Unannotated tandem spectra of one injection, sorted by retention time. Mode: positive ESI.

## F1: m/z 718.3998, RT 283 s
60.082, 2.7
86.097, 12.2
125.000, 6.2
184.073, 100.0
524.371, 25.0
525.374, 2.8

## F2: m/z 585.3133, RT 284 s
89.060, 5.4
107.049, 3.7
116.968, 65.8
159.080, 10.7
195.036, 100.0
196.040, 2.3
539.253, 5.2

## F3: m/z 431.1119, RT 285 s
81.070, 2.1
83.086, 2.5
85.065, 2.7
92.021, 6.2
116.968, 100.0
119.086, 2.2
134.979, 10.7
152.989, 4.3
195.036, 88.2
237.083, 78.1

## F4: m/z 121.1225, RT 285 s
53.003, 87.1
59.050, 100.0
60.045, 98.2
60.053, 94.6
61.029, 57.0
65.039, 52.8
79.055, 37.9
92.022, 45.1
93.045, 68.8
105.070, 40.6

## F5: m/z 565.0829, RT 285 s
89.060, 12.0
116.968, 66.6
118.984, 3.7
133.086, 4.9
195.036, 100.0
268.949, 6.2
310.996, 5.8
329.007, 7.8
371.054, 72.7
372.057, 3.7

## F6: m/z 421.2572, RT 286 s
57.071, 5.0
71.086, 4.7
92.020, 6.6
95.086, 4.4
98.984, 6.9
110.071, 7.1
155.010, 17.9
159.027, 100.0
361.307, 4.2
421.257, 16.8

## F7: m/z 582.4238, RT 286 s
59.061, 6.4
73.029, 2.5
81.070, 3.3
86.097, 15.2
125.000, 6.3
184.073, 100.0
195.036, 2.5
297.123, 8.5
524.370, 31.2
525.376, 3.1

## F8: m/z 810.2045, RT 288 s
86.097, 3.5
92.020, 2.2
184.073, 25.4
498.152, 13.9
557.163, 47.7
558.163, 3.2
615.460, 2.2
616.177, 100.0
617.181, 14.1
810.207, 3.4

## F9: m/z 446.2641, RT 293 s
71.086, 0.8
92.021, 2.8
149.023, 4.2
170.042, 8.5
338.269, 0.8
378.261, 5.6
392.276, 1.0
410.287, 34.4
411.287, 2.9
446.264, 100.0

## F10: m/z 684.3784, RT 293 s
83.050, 40.9
117.010, 42.5
175.015, 57.0
181.026, 30.2
331.130, 100.0
377.091, 59.5
387.193, 28.4
433.154, 64.2
583.258, 55.0
639.320, 90.9

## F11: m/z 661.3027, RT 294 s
112.108, 0.8
116.968, 7.0
181.026, 1.2
195.035, 10.2
239.000, 1.0
316.817, 1.0
434.109, 1.2
455.135, 1.8
519.348, 1.2
661.302, 100.0

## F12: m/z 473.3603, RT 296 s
67.055, 13.4
69.070, 14.8
81.071, 13.2
95.086, 14.3
105.070, 11.5
107.086, 14.0
116.968, 12.3
195.036, 11.6
437.341, 13.1
473.362, 100.0

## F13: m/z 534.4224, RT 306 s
81.070, 2.9
95.086, 2.8
116.968, 94.0
134.978, 10.1
152.989, 4.7
195.036, 100.0
237.083, 86.9
238.086, 3.1
298.346, 39.6
299.350, 3.8

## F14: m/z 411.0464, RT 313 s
104.071, 24.6
128.082, 2.8
146.092, 41.5
147.096, 2.1
217.018, 100.0
218.021, 3.0

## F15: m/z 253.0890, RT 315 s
59.061, 100.0
81.070, 2.6
108.927, 37.0
116.968, 53.6
126.937, 6.3
132.963, 13.1
150.956, 2.5
168.984, 22.6
195.036, 40.0
211.031, 2.9

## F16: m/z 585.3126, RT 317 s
59.050, 2.4
116.968, 67.7
195.036, 100.0
271.144, 3.3
299.139, 66.1
300.142, 5.0
540.380, 5.8
541.384, 2.7

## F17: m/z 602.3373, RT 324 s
81.019, 64.4
94.027, 22.8
136.074, 9.5
217.018, 100.0
221.175, 75.6
222.182, 10.1
250.178, 95.3
266.173, 39.1
362.302, 15.0
408.309, 15.6

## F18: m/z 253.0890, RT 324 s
59.061, 100.0
81.071, 2.5
95.086, 4.4
108.927, 34.4
116.968, 56.5
126.937, 6.0
132.963, 11.7
168.984, 24.6
193.003, 2.0
195.036, 44.3

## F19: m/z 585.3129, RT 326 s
89.060, 2.4
116.968, 72.4
134.979, 2.6
195.036, 100.0
217.017, 2.7
299.139, 36.8
300.141, 3.6

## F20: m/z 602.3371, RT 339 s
81.019, 42.2
94.027, 17.9
184.073, 7.3
206.151, 7.1
217.018, 100.0
220.167, 9.6
221.175, 57.9
250.177, 46.5
266.173, 15.6
362.305, 8.3

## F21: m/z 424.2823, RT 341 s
67.055, 2.8
69.070, 2.3
81.071, 3.7
95.086, 2.8
96.993, 6.8
109.101, 2.6
159.027, 100.0
160.032, 6.1
237.149, 12.7
266.151, 3.6

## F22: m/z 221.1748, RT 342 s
81.019, 100.0
90.977, 7.9
94.027, 62.0
95.034, 7.3
98.976, 8.5
108.042, 9.6
118.984, 8.8
136.073, 10.3
150.089, 11.5
178.121, 15.0

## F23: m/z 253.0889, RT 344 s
59.061, 100.0
108.927, 5.7
116.968, 37.7
168.984, 2.4
195.036, 42.1

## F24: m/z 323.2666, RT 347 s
62.982, 13.2
69.070, 4.7
81.070, 4.4
83.022, 100.0
92.020, 12.8
240.269, 35.9
263.235, 20.8
282.279, 15.2
283.275, 9.3
323.266, 55.7

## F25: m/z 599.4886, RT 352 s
57.071, 13.6
125.071, 7.6
208.144, 17.7
209.128, 20.1
218.128, 11.2
292.202, 100.0
470.376, 16.1
554.431, 63.4
555.434, 8.1
599.497, 19.0

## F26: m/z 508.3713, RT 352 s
58.066, 24.6
59.061, 3.4
62.061, 3.9
81.070, 3.4
83.086, 3.3
92.021, 7.8
95.086, 3.6
104.107, 6.2
314.341, 100.0
315.344, 3.5

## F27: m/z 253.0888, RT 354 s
59.061, 100.0
81.070, 3.4
108.927, 32.7
109.101, 2.1
116.968, 49.9
126.937, 4.6
132.963, 9.4
168.984, 20.6
195.036, 40.0

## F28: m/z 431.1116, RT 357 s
67.055, 2.9
81.070, 7.1
92.024, 6.5
95.086, 4.1
104.017, 6.8
116.968, 100.0
134.978, 7.8
152.989, 3.3
195.036, 86.2
237.083, 69.7

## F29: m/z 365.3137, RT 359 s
57.071, 3.5
58.066, 2.5
72.045, 3.8
83.022, 3.0
83.086, 3.9
89.060, 2.7
151.098, 3.1
262.249, 2.6
337.169, 3.3
365.313, 100.0

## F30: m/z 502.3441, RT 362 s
57.070, 3.8
177.091, 4.0
289.099, 17.6
345.161, 45.0
346.163, 3.7
401.224, 100.0
402.227, 9.5
457.286, 68.7
458.289, 8.0
502.342, 9.9

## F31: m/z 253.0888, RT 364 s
59.061, 100.0
108.927, 32.4
116.968, 41.8
126.937, 4.9
132.963, 11.6
150.955, 3.7
168.984, 22.1
193.003, 3.7
195.036, 48.6

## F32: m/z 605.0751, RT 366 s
92.021, 7.0
184.073, 9.6
195.036, 7.0
217.018, 100.0
243.090, 3.4
326.163, 17.7
368.425, 18.8
369.425, 6.6
411.045, 8.3
588.392, 13.6

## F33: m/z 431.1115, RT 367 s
92.022, 2.5
97.102, 2.6
98.097, 7.2
116.968, 82.0
134.979, 8.5
174.148, 13.1
195.036, 100.0
237.083, 71.0
297.280, 3.1
413.340, 6.7

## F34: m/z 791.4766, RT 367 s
86.097, 4.2
116.968, 24.9
184.073, 34.3
195.036, 31.3
217.017, 19.2
535.425, 4.2
597.448, 100.0
598.450, 7.4
610.147, 4.0
791.472, 32.0

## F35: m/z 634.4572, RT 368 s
116.968, 5.1
120.081, 100.0
180.102, 57.2
195.036, 8.9
326.162, 2.5
382.310, 3.8
410.304, 10.4
589.394, 3.0

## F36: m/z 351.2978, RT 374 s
83.022, 85.4
123.024, 12.6
150.071, 9.0
179.098, 8.8
253.113, 10.4
268.300, 9.8
281.132, 14.2
291.266, 13.1
324.150, 69.7
351.298, 100.0

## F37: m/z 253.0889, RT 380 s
59.061, 100.0
108.927, 31.3
116.968, 56.2
126.937, 5.5
132.963, 10.8
150.955, 4.2
168.984, 21.5
193.003, 3.8
195.036, 35.6
211.031, 3.4

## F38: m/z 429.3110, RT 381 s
165.093, 8.4
376.318, 7.7
377.320, 4.1
390.334, 100.0
391.337, 55.8
392.340, 14.6
393.343, 2.3
429.310, 24.9

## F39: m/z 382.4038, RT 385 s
58.066, 100.0
71.086, 3.2
324.362, 79.4
325.364, 11.1
354.372, 5.2
382.403, 92.5

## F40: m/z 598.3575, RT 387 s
92.021, 4.7
116.968, 57.8
137.060, 5.9
195.036, 100.0

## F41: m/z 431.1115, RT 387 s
59.061, 2.2
81.070, 2.5
95.086, 3.0
116.968, 100.0
134.979, 9.7
152.988, 2.5
195.036, 83.0
237.083, 69.4
413.341, 2.5

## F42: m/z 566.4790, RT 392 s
59.061, 4.3
92.021, 8.3
95.086, 4.1
116.968, 74.9
117.971, 11.3
195.036, 100.0
196.040, 29.6
371.054, 21.3
372.057, 33.5
521.417, 11.2

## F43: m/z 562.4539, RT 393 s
92.020, 6.1
116.968, 100.0
134.979, 7.2
152.989, 4.4
195.036, 94.6
237.083, 85.7
238.085, 4.0
326.378, 37.5
339.249, 2.2
368.424, 14.2

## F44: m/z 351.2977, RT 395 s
83.022, 100.0
123.024, 11.5
150.071, 11.0
171.120, 12.2
212.087, 10.3
268.300, 36.5
281.133, 15.3
291.264, 19.1
324.150, 84.8
351.298, 72.3

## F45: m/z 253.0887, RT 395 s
59.061, 100.0
92.022, 5.0
108.927, 33.9
116.968, 51.5
126.937, 4.6
132.963, 9.0
150.955, 3.7
168.984, 23.4
193.003, 4.0
195.036, 49.7

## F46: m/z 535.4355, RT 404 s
59.061, 49.7
67.055, 60.1
69.071, 49.7
81.070, 97.8
83.050, 41.5
83.086, 42.0
95.086, 91.6
111.044, 100.0
115.076, 44.1
517.425, 59.0

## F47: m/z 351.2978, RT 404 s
70.066, 3.4
83.022, 100.0
123.024, 3.0
212.086, 2.7
268.300, 7.5
281.132, 3.1
291.266, 18.9
310.309, 3.1
324.150, 13.4
351.298, 63.5

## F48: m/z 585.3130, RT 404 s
59.061, 2.9
81.070, 2.9
92.022, 3.7
95.086, 3.1
116.968, 76.2
195.036, 100.0
196.040, 2.7
217.018, 3.1
299.138, 3.4
361.232, 29.1

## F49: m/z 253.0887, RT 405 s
59.061, 100.0
81.070, 2.8
95.086, 2.6
108.927, 18.2
116.968, 45.8
132.963, 6.2
134.979, 2.6
150.956, 2.7
168.984, 12.2
195.036, 44.9

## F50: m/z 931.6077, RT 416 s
147.117, 8.0
223.051, 30.9
268.299, 52.9
279.114, 13.8
311.305, 11.1
433.154, 7.8
453.122, 10.0
509.185, 18.9
621.310, 100.0
622.313, 13.4

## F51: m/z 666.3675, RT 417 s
57.071, 12.7
147.117, 12.6
223.052, 27.2
279.114, 11.6
433.154, 11.5
453.123, 9.3
509.185, 15.0
621.310, 100.0
622.313, 19.6
666.367, 23.3

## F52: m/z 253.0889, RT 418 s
59.061, 100.0
108.927, 10.2
116.968, 41.2
132.963, 3.8
168.984, 7.0
195.036, 46.4

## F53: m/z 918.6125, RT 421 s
147.116, 12.5
223.051, 22.7
254.284, 9.9
298.311, 94.5
298.346, 18.0
433.153, 10.3
453.119, 7.8
509.183, 11.5
621.309, 100.0
622.312, 17.1

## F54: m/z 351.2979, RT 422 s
83.022, 100.0
83.061, 4.3
92.024, 4.1
123.024, 3.0
268.299, 32.2
281.132, 4.9
291.265, 16.4
311.306, 8.7
324.150, 22.0
351.297, 65.6

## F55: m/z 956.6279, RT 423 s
147.116, 8.3
223.051, 38.3
271.205, 10.4
279.113, 19.2
433.152, 8.8
453.122, 12.3
509.186, 21.1
565.248, 10.4
621.310, 100.0
622.309, 13.4

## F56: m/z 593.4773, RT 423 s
67.055, 72.5
69.071, 37.9
81.070, 100.0
93.070, 45.5
95.086, 82.3
109.102, 36.1
279.231, 38.7
557.455, 53.1
575.467, 57.2
593.483, 51.3

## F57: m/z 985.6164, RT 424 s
92.022, 2.0
365.314, 11.1
643.292, 100.0
644.295, 11.6

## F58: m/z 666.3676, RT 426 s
57.071, 13.0
147.117, 12.4
223.051, 24.8
279.114, 11.7
433.153, 12.1
453.122, 9.1
509.185, 19.5
621.310, 100.0
622.314, 15.8
666.367, 24.9

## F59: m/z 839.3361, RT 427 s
165.031, 7.2
217.018, 38.8
353.187, 3.1
645.307, 100.0
646.309, 13.4

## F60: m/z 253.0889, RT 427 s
59.061, 100.0
108.927, 40.0
116.968, 56.1
126.937, 6.1
132.963, 11.9
150.955, 4.9
168.984, 25.4
193.002, 3.9
195.036, 45.4
211.030, 2.6

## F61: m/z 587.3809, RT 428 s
69.070, 1.6
92.021, 4.8
116.968, 19.9
195.036, 22.3
196.039, 5.0
217.018, 66.8
393.035, 16.2
393.296, 8.7
393.345, 12.8
587.378, 100.0

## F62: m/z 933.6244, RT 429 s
83.050, 35.2
117.010, 80.8
147.021, 11.7
159.020, 16.9
165.031, 13.9
268.300, 9.1
361.096, 22.6
417.159, 44.2
623.325, 100.0
624.331, 14.9

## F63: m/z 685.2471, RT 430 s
83.050, 3.0
165.031, 3.1
299.029, 2.7
317.035, 17.8
333.067, 10.4
351.080, 7.7
643.296, 8.6
644.300, 3.8
645.307, 38.7
685.247, 100.0

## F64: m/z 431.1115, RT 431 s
59.061, 13.8
60.082, 12.2
104.053, 30.4
116.968, 100.0
133.032, 15.7
134.978, 9.1
150.058, 41.7
195.036, 77.6
237.083, 74.8
268.300, 8.5

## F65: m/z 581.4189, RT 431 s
57.071, 7.8
59.061, 7.7
60.081, 4.2
242.105, 10.0
243.089, 10.0
283.107, 5.9
285.123, 20.4
326.162, 29.2
564.392, 100.0
565.395, 15.6

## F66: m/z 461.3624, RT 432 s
59.061, 8.9
69.071, 16.8
81.070, 17.1
92.024, 12.3
95.086, 15.7
97.101, 7.5
119.086, 17.2
311.295, 13.0
411.326, 14.4
461.361, 100.0

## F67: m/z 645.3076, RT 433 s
92.021, 7.7
110.905, 1.5
116.968, 3.0
165.031, 13.0
184.074, 1.8
243.276, 1.7
293.130, 3.2
353.186, 5.3
608.929, 1.9
645.307, 100.0

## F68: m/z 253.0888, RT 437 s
59.061, 100.0
92.024, 2.3
108.927, 33.7
116.968, 47.1
126.937, 5.7
132.963, 10.9
168.984, 24.4
193.003, 3.6
195.036, 48.3
211.030, 2.2

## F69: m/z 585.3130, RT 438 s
58.066, 10.7
73.029, 2.9
116.968, 73.0
134.979, 2.7
140.143, 7.5
195.036, 100.0
445.401, 3.2
472.411, 2.7

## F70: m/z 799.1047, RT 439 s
59.050, 2.6
86.097, 2.1
92.019, 3.2
104.107, 5.7
116.969, 2.2
184.073, 16.8
195.037, 2.1
217.018, 100.0
411.046, 30.0

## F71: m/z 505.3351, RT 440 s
59.061, 17.6
69.070, 3.1
81.070, 8.2
95.086, 2.4
97.101, 2.6
116.968, 67.1
121.102, 3.6
134.978, 2.8
195.036, 100.0
487.413, 2.9

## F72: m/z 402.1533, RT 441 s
69.045, 8.9
70.053, 14.3
83.061, 9.6
173.021, 9.1
200.068, 5.0
241.094, 18.8
257.088, 8.3
374.147, 100.0
375.148, 8.7
402.154, 17.2

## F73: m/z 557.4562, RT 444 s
67.055, 9.4
69.071, 12.5
81.070, 26.1
83.086, 9.6
93.070, 11.7
95.086, 21.9
105.070, 13.2
109.101, 12.1
119.086, 15.5
557.462, 100.0

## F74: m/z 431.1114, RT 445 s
58.066, 12.1
59.061, 15.3
85.065, 3.8
92.021, 7.5
116.968, 100.0
134.979, 10.2
195.036, 84.3
237.083, 84.3
358.307, 34.1
359.312, 9.3

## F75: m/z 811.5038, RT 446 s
184.073, 18.6
249.067, 2.7
305.132, 2.3
337.234, 12.0
339.250, 3.5
361.193, 9.5
473.316, 3.0
617.474, 100.0
618.476, 13.2

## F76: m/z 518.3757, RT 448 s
57.071, 5.2
249.067, 29.6
305.130, 51.3
361.192, 100.0
362.195, 6.6
417.255, 36.5
418.258, 3.5
473.317, 68.8
474.320, 7.4
518.375, 8.3

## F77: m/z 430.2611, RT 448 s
59.061, 40.8
104.071, 8.3
116.968, 64.9
146.092, 4.9
195.036, 68.3
237.083, 56.8
358.308, 100.0
359.312, 5.0
394.284, 9.3
430.261, 45.5

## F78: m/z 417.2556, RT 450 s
57.071, 14.0
92.022, 6.0
249.067, 74.7
268.299, 9.7
305.130, 60.8
306.133, 4.0
311.306, 5.7
361.192, 100.0
362.194, 8.3
417.254, 37.6

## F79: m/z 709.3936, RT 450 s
116.968, 97.7
134.978, 13.2
195.036, 100.0
237.083, 88.9

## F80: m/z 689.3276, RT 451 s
55.034, 4.0
92.020, 5.0
98.097, 3.0
156.138, 4.0
217.018, 49.3
218.022, 2.9
495.299, 100.0
496.301, 13.0

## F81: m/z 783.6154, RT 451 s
57.071, 4.6
184.073, 11.8
249.067, 34.2
305.130, 49.8
361.192, 100.0
362.195, 9.4
413.267, 4.6
417.254, 39.8
473.317, 62.7
474.320, 9.6

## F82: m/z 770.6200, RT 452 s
57.071, 5.9
116.968, 7.3
195.036, 11.7
249.067, 33.6
305.130, 51.2
361.192, 100.0
362.194, 8.7
417.255, 37.2
473.317, 64.1
474.320, 9.1

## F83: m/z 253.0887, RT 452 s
59.061, 100.0
92.019, 5.0
108.927, 52.9
116.968, 54.7
126.937, 8.3
132.963, 17.0
150.955, 6.9
168.984, 39.1
193.003, 5.4
195.036, 49.5

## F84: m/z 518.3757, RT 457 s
57.071, 5.3
249.067, 27.1
305.130, 50.2
361.192, 100.0
362.196, 6.4
417.255, 41.1
418.259, 3.2
473.317, 73.8
474.322, 7.0
518.377, 7.8

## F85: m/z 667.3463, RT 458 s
59.061, 10.1
60.082, 2.4
116.968, 70.1
195.036, 100.0
196.038, 2.0
217.019, 2.8
621.307, 5.4
622.313, 2.6

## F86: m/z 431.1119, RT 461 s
59.061, 14.2
92.023, 8.3
116.968, 100.0
134.978, 9.7
152.989, 2.7
195.036, 93.5
237.083, 71.4
268.298, 6.4
311.305, 2.5
413.342, 2.8

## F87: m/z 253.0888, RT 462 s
59.061, 100.0
92.023, 4.8
108.927, 40.5
116.968, 47.7
126.937, 5.2
132.963, 12.3
168.984, 28.3
193.003, 3.9
195.036, 47.2
211.031, 5.7

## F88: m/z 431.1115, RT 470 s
59.061, 16.8
60.082, 2.7
69.071, 2.8
85.066, 2.2
116.968, 100.0
134.979, 9.9
195.036, 89.7
237.083, 85.4
268.300, 3.0
311.303, 3.4

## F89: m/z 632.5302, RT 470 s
57.071, 2.4
59.061, 6.6
116.968, 12.7
195.035, 9.8
237.083, 12.2
396.456, 100.0
397.460, 14.3

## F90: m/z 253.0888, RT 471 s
59.061, 100.0
92.020, 4.8
108.927, 37.8
116.968, 45.9
126.937, 6.2
132.963, 12.2
150.956, 2.9
168.984, 24.3
193.003, 2.1
195.036, 46.4

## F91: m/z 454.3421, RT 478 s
58.066, 3.1
89.060, 2.9
189.016, 2.9
301.141, 13.2
404.353, 3.0
413.265, 100.0
414.268, 18.0
418.364, 76.7
419.369, 8.8
454.342, 39.1

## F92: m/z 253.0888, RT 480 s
59.061, 100.0
108.927, 38.2
116.968, 44.1
126.937, 7.0
132.963, 11.3
150.973, 3.4
168.984, 27.0
193.002, 2.0
195.036, 48.1

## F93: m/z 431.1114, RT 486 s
59.061, 10.3
60.081, 3.6
92.023, 7.3
116.968, 85.3
134.979, 9.2
195.036, 83.3
237.083, 100.0
268.300, 7.6
311.305, 2.3

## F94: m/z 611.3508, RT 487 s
81.070, 4.9
95.086, 2.2
116.968, 71.3
195.036, 100.0

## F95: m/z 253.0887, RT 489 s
59.061, 100.0
108.927, 37.6
116.968, 52.0
126.937, 6.3
132.963, 11.7
150.956, 5.6
168.984, 20.5
193.002, 3.2
195.036, 47.9
211.031, 3.0

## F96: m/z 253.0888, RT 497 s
59.061, 100.0
108.927, 34.2
116.968, 45.3
126.937, 4.9
132.963, 10.3
150.955, 3.8
168.984, 24.7
193.003, 3.1
195.036, 44.7
211.031, 3.8

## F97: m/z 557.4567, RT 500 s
59.061, 16.3
67.055, 23.5
81.070, 27.9
92.020, 9.4
95.086, 39.2
107.086, 17.1
109.102, 9.6
119.085, 9.9
539.445, 16.4
557.462, 100.0

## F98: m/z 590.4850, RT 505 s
81.070, 5.0
95.086, 3.7
116.968, 85.9
134.978, 10.4
152.989, 6.0
195.036, 100.0
237.083, 81.8
238.086, 3.4
354.409, 30.7
355.413, 3.1

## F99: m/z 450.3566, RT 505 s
57.071, 20.8
59.061, 51.2
60.082, 100.0
71.086, 37.1
72.089, 7.1
85.102, 27.0
86.105, 6.3
149.023, 31.1
150.027, 17.7
151.028, 5.1

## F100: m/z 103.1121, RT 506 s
53.002, 29.6
55.018, 4.9
58.066, 27.1
59.050, 6.2
60.045, 14.6
60.053, 4.5
60.082, 12.1
61.029, 100.0
72.082, 9.8
74.097, 59.7

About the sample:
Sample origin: Homo sapiens
MS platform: Q-Exactive MS
Study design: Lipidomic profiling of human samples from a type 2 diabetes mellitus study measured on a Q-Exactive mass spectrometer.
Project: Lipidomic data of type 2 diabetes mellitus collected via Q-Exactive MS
